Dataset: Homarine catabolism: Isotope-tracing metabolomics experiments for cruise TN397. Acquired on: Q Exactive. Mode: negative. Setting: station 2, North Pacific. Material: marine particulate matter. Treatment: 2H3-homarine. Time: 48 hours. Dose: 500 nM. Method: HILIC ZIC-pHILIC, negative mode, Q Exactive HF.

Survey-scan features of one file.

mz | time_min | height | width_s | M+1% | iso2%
188.057 | 12.78 | 5.4e4 | 18 | - | -
225.089 | 12.78 | 5.2e4 | 13 | - | -
231.099 | 12.78 | 5.2e4 | 9 | - | -
132.019 | 12.78 | 4.8e4 | 19 | - | -
148.062 | 12.78 | 4.4e4 | 10 | - | -
200.057 | 12.82 | 5.1e4 | 6 | - | -
606.075 | 12.84 | 8.8e4 | 13 | - | -
154.061 | 12.84 | 5.5e4 | 35 | - | -
80.011 | 12.84 | 5.1e4 | 12 | - | -
76.987 | 12.85 | 3.6e5 | 5 | - | -
138.019 | 12.85 | 9.6e4 | 63 | - | -
213.089 | 12.85 | 5.8e4 | 6 | - | -
115.029 | 12.85 | 4.8e4 | 28 | - | -
151.050 | 12.85 | 4.6e4 | 20 | - | -
101.023 | 12.87 | 5.2e5 | 10 | - | -
275.125 | 12.89 | 2.0e5 | 11 | - | -
116.034 | 12.89 | 6.0e4 | 18 | - | -
171.138 | 12.89 | 5.3e4 | 85 | - | -
135.970 | 12.89 | 5.1e4 | 83 | - | -
126.030 | 12.89 | 4.8e4 | 9 | - | -
97.028 | 12.89 | 4.6e4 | 8 | - | -
61.002 | 12.90 | 2.0e5 | 8 | - | -
399.047 | 12.90 | 7.8e4 | 8 | - | -
101.023 | 12.93 | 3.3e5 | 6 | - | -
323.029 | 12.93 | 2.0e5 | 15 | - | -
341.109 | 12.95 | 8.9e4 | 15 | - | -
122.035 | 12.96 | 3.5e5 | 11 | - | -
214.080 | 12.96 | 8.2e4 | 17 | - | -
203.067 | 12.98 | 4.8e4 | 8 | - | -
61.043 | 12.98 | 4.7e4 | 12 | - | -
159.029 | 13.01 | 1.6e5 | 13 | - | -
421.076 | 13.01 | 6.4e4 | 17 | - | -
76.990 | 13.03 | 1.2e5 | 46 | - | -
193.035 | 13.03 | 4.8e4 | 21 | - | -
229.012 | 13.07 | 5.4e4 | 8 | - | -
415.146 | 13.09 | 4.2e5 | 12 | 20 | -
137.046 | 13.09 | 5.7e4 | 15 | - | -
92.959 | 13.11 | 5.2e4 | 38 | - | -
122.035 | 13.14 | 2.8e5 | 8 | - | -
136.051 | 13.15 | 4.0e5 | 8 | - | -
174.066 | 13.15 | 6.6e4 | 12 | - | -
115.029 | 13.15 | 5.9e4 | 6 | - | -
211.912 | 13.15 | 4.8e4 | 9 | - | -
61.001 | 13.17 | 3.5e5 | 8 | - | -
200.094 | 13.17 | 6.0e4 | 12 | - | -
150.030 | 13.17 | 5.8e4 | 10 | - | -
214.081 | 13.18 | 9.0e4 | 12 | - | -
333.060 | 13.20 | 2.6e5 | 9 | 14 | -
231.049 | 13.20 | 8.5e4 | 12 | - | -
61.036 | 13.23 | 1.2e5 | 6 | - | -
131.034 | 13.24 | 5.0e5 | 8 | - | -
230.053 | 13.24 | 4.6e4 | 9 | - | -
113.023 | 13.26 | 9.5e4 | 15 | - | -
80.011 | 13.26 | 5.4e4 | 22 | - | -
210.059 | 13.28 | 1.3e5 | 27 | - | -
128.034 | 13.28 | 1.1e5 | 21 | - | -
82.005 | 13.28 | 5.2e4 | 8 | - | -
93.000 | 13.28 | 4.8e4 | 43 | - | -
182.012 | 13.31 | 7.5e4 | 8 | - | -
146.054 | 13.31 | 4.5e4 | 18 | - | -
122.035 | 13.32 | 4.3e5 | 9 | - | -
124.051 | 13.32 | 2.9e5 | 71 | - | -
116.024 | 13.32 | 1.8e5 | 12 | - | -
202.073 | 13.32 | 1.3e5 | 9 | - | -
95.060 | 13.32 | 7.1e4 | 35 | - | -
210.078 | 13.32 | 6.3e4 | 31 | - | -
204.089 | 13.32 | 6.2e4 | 19 | - | -
93.020 | 13.32 | 5.3e4 | 11 | - | -
142.040 | 13.32 | 5.2e4 | 28 | - | -
199.062 | 13.32 | 5.0e4 | 5 | - | -
151.050 | 13.32 | 4.7e4 | 25 | - | -
89.023 | 13.34 | 2.0e5 | 29 | - | -
160.051 | 13.34 | 1.3e5 | 8 | - | -
164.046 | 13.34 | 9.5e4 | 6 | - | -
196.062 | 13.34 | 5.2e4 | 22 | - | -
322.045 | 13.36 | 8.2e4 | 16 | - | -
115.014 | 13.36 | 6.7e4 | 6 | - | -
346.056 | 13.36 | 6.3e4 | 21 | - | -
185.083 | 13.36 | 6.1e4 | 23 | - | -
112.014 | 13.36 | 6.1e4 | 36 | - | -
200.057 | 13.36 | 5.1e4 | 10 | - | -
125.071 | 13.36 | 4.7e4 | 12 | - | -
179.057 | 13.37 | 5.5e4 | 6 | - | -
103.002 | 13.39 | 4.3e5 | 6 | - | -
156.056 | 13.39 | 6.1e4 | 20 | - | -
129.018 | 13.39 | 4.8e4 | 15 | - | -
261.059 | 13.42 | 6.9e4 | 8 | - | -
173.957 | 13.42 | 5.3e4 | 21 | - | -
214.081 | 13.43 | 1.2e5 | 13 | - | -
61.027 | 13.43 | 1.1e5 | 32 | - | -
229.011 | 13.43 | 6.5e4 | 20 | - | -
115.003 | 13.45 | 4.1e5 | 11 | - | -
78.958 | 13.45 | 5.4e4 | 23 | - | -
211.912 | 13.45 | 5.1e4 | 9 | - | -
134.017 | 13.46 | 2.3e5 | 12 | - | -
91.039 | 13.46 | 5.8e4 | 21 | - | -
101.034 | 13.48 | 9.0e4 | 17 | - | -
93.045 | 13.48 | 5.3e4 | 16 | - | -
143.035 | 13.48 | 5.0e4 | 24 | - | -
95.024 | 13.49 | 4.1e5 | 63 | - | -
